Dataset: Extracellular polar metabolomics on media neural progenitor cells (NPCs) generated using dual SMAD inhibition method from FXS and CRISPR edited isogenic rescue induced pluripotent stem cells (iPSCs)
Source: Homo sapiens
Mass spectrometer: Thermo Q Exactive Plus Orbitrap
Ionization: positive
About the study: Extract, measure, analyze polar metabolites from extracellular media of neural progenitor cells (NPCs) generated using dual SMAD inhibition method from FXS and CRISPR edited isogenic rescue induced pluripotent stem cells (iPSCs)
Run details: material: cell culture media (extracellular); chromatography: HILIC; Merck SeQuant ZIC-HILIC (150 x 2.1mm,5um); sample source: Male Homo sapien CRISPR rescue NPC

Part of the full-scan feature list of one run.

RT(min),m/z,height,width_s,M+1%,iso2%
9.60,181.133,4.8e4,6,-,-
9.60,240.142,3.7e4,16,-,-
9.62,249.101,4.0e4,9,-,-
9.62,417.376,3.6e4,12,-,-
9.65,244.066,1.1e5,13,-,-
9.65,192.102,6.3e4,20,-,-
9.65,132.113,4.7e4,17,-,-
9.67,119.086,1.1e5,105,-,-
9.67,292.186,6.0e4,36,-,-
9.67,213.171,5.4e4,9,-,-
9.67,128.143,5.3e4,20,-,-
9.67,116.118,5.1e4,27,-,-
9.67,253.147,3.5e4,11,-,-
9.70,260.044,1.0e5,12,-,-
9.70,301.070,9.9e4,7,-,-
9.70,385.072,8.2e4,9,-,-
9.70,425.065,7.4e4,10,-,-
9.70,150.091,5.9e4,13,-,-
9.70,243.032,5.6e4,7,-,-
9.70,201.160,4.3e4,6,-,-
9.70,178.072,4.2e4,12,-,-
9.72,403.083,1.7e5,10,-,-
9.72,174.160,7.7e4,68,-,-
9.72,74.099,6.1e4,11,-,-
9.72,175.108,5.6e4,19,-,-
9.72,152.057,5.2e4,16,-,-
9.72,388.341,5.2e4,24,-,-
9.72,214.155,4.8e4,14,-,-
9.74,375.937,8.3e4,75,-,-
9.74,105.106,8.2e4,13,-,-
9.74,365.206,3.9e4,10,-,-
9.77,147.168,5.5e4,17,-,-
9.77,124.052,5.1e4,9,-,-
9.79,220.925,6.9e4,26,-,-
9.79,180.044,6.7e4,47,-,-
9.79,91.095,5.5e4,37,-,-
9.79,87.056,5.1e4,17,-,-
9.82,156.991,7.6e4,96,-,-
9.82,178.035,6.0e4,9,-,-
9.82,215.175,5.7e4,13,-,-
9.82,128.107,5.5e4,11,-,-
9.84,106.099,1.3e5,145,-,-
9.84,270.109,5.2e4,33,-,-
9.86,278.903,8.5e4,82,-,-
9.86,122.006,8.5e4,78,-,-
9.86,248.233,7.1e4,7,-,-
9.86,142.050,6.4e4,10,-,-
9.86,97.040,5.8e4,13,-,-
9.86,400.244,5.6e4,19,-,-
9.89,221.186,4.0e5,23,-,-
9.89,104.099,3.3e5,17,-,-
9.89,104.115,2.7e5,19,-,-
9.89,91.029,1.5e5,105,-,-
9.89,137.984,8.0e4,33,-,-
9.89,278.994,7.7e4,23,-,-
9.89,140.959,6.6e4,24,-,-
9.89,133.079,5.6e4,16,-,-
9.89,259.950,5.1e4,14,-,-
9.91,104.073,3.5e5,16,-,-
9.91,238.176,6.8e4,83,-,-
9.91,164.070,5.7e4,27,-,-
9.93,220.133,6.9e4,23,-,-
9.96,142.122,8.2e4,75,-,-
9.96,133.133,6.8e4,49,-,-
9.96,310.114,5.7e4,16,-,-
9.98,293.181,8.7e4,13,-,-
9.98,140.107,6.2e4,37,-,-
9.98,179.081,5.9e4,27,-,-
10.01,104.141,2.9e5,20,-,-
10.01,182.084,2.5e5,19,-,-
10.01,217.129,2.0e5,14,-,-
10.01,359.153,1.8e5,13,-,-
10.01,175.119,1.6e5,23,-,-
10.01,182.023,7.9e4,9,-,-
10.01,229.118,5.9e4,13,-,-
10.01,197.008,5.4e4,21,-,-
10.01,104.626,5.0e4,16,-,-
10.03,104.096,4.5e5,4,-,-
10.03,331.147,2.7e5,14,-,-
10.03,248.196,8.3e4,103,-,-
10.03,154.097,8.2e4,43,-,-
10.03,218.984,6.5e4,49,-,-
10.03,97.040,6.4e4,10,-,-
10.03,381.134,6.3e4,10,-,-
10.03,83.050,5.2e4,26,-,-
10.03,221.017,4.4e4,10,-,-
10.05,291.154,4.3e5,11,17,-
10.05,173.139,1.2e5,14,-,-
10.05,104.090,1.1e5,23,-,-
10.05,353.128,7.5e4,14,-,-
10.05,145.047,7.4e4,16,-,-
10.05,144.927,6.2e4,20,-,-
10.08,104.115,2.7e5,13,-,-
10.08,91.055,1.2e5,52,-,-
10.08,172.112,7.3e4,62,-,-
10.08,158.117,6.8e4,11,-,-
10.08,215.175,5.8e4,14,-,-
10.10,113.030,9.1e4,27,-,-
10.10,151.061,6.8e4,92,-,-
10.10,153.121,6.1e4,19,-,-
10.10,196.116,5.1e4,9,-,-
10.10,273.144,4.7e4,10,-,-
10.10,203.006,4.7e4,9,-,-
10.10,264.973,3.8e4,17,-,-
10.13,122.076,1.2e5,20,-,-
10.13,89.060,5.7e4,20,-,-
10.13,133.079,5.2e4,9,-,-
10.15,128.953,3.4e5,80,-,-
10.15,123.068,2.2e5,27,-,-
10.15,173.092,8.7e4,13,-,-
10.15,137.107,7.8e4,32,-,-
10.15,180.087,6.7e4,14,-,-
10.15,248.233,5.1e4,37,-,-
10.15,87.056,4.7e4,26,-,-
10.17,229.166,1.5e5,19,-,-
10.17,150.102,7.8e4,95,-,-
10.17,147.092,7.1e4,46,-,-
10.17,147.068,4.3e4,10,-,-
10.17,167.101,4.1e4,9,-,-
10.20,122.067,1.2e5,13,-,-
10.20,112.112,8.1e4,42,-,-
10.20,202.107,5.1e4,14,-,-
10.20,208.108,5.0e4,10,-,-
10.22,105.099,8.1e4,10,-,-
10.22,192.102,6.2e4,56,-,-
10.22,200.092,6.2e4,17,-,-
10.22,128.143,4.3e4,11,-,-
10.24,163.098,3.5e5,32,-,-
10.24,208.133,5.3e4,120,-,-
10.24,174.160,5.3e4,45,-,-
10.24,157.028,4.9e4,11,-,-
10.27,126.037,1.1e5,30,-,-
10.27,165.113,8.0e4,160,-,-
10.27,197.017,5.9e4,27,-,-
10.27,82.049,5.0e4,17,-,-
10.27,167.093,4.9e4,81,-,-
10.27,163.144,4.9e4,82,-,-
10.27,237.163,4.8e4,17,-,-
10.27,284.125,4.5e4,11,-,-
10.27,253.147,4.2e4,13,-,-
10.29,141.085,1.4e5,39,-,-
10.29,449.076,1.1e5,14,-,-
10.29,145.047,6.8e4,7,-,-
10.29,383.217,6.0e4,11,-,-
10.29,130.134,4.2e4,14,-,-
10.29,225.144,4.2e4,9,-,-
10.29,275.928,3.9e4,11,-,-
10.32,295.093,2.4e5,11,-,-
10.32,464.128,1.7e5,11,-,-
10.32,417.376,8.7e4,19,-,-
10.32,278.247,7.0e4,52,-,-
10.32,100.051,6.6e4,13,-,-
10.32,215.102,5.3e4,11,-,-
10.34,142.948,7.2e4,42,-,-
10.34,487.204,6.7e4,9,-,-
10.34,335.944,6.0e4,26,-,-
10.34,270.108,5.9e4,57,-,-
10.34,172.133,5.3e4,24,-,-
10.34,164.070,4.9e4,9,-,-
10.34,213.093,4.2e4,23,-,-
10.36,201.984,1.2e5,11,-,-
10.36,122.067,8.7e4,16,-,-
10.36,351.937,6.0e4,27,-,-
10.36,240.180,4.5e4,14,-,-
10.36,292.186,4.4e4,19,-,-
10.36,133.079,4.4e4,16,-,-
10.39,175.144,1.4e5,52,-,-
10.39,149.082,7.6e4,42,-,-
10.39,127.050,4.7e4,7,-,-
10.41,220.925,1.1e5,40,-,-
10.41,452.880,8.8e4,82,-,-
10.41,182.092,7.1e4,120,-,-
10.44,203.006,5.4e4,30,-,-
10.44,365.206,5.3e4,9,-,-
10.44,239.160,5.2e4,29,-,-
10.46,198.079,7.6e4,66,-,-
10.46,203.223,5.2e4,33,-,-
10.46,82.066,5.1e4,26,-,-
10.46,215.157,4.6e4,108,-,-
10.46,115.095,4.2e4,14,-,-
10.48,134.117,1.2e5,37,-,-
10.48,88.079,9.0e4,19,-,-
10.48,105.106,8.8e4,23,-,-
10.48,137.984,6.8e4,60,-,-
10.48,129.055,6.4e4,24,-,-
10.48,75.094,5.3e4,13,-,-
10.48,140.021,4.2e4,20,-,-
10.51,192.138,6.6e4,133,-,-
10.51,212.118,4.6e4,45,-,-
10.53,311.944,6.6e4,35,-,-
10.56,150.077,1.5e5,33,-,-
10.56,221.017,6.2e4,16,-,-
10.56,263.096,6.0e4,37,-,-
10.56,169.133,5.7e4,144,-,-
10.56,218.936,5.3e4,13,-,-
10.56,257.005,5.1e4,30,-,-
10.56,165.067,4.8e4,7,-,-
10.58,73.077,1.3e5,36,-,-
10.58,116.090,6.1e4,39,-,-
10.58,140.070,6.1e4,12,-,-
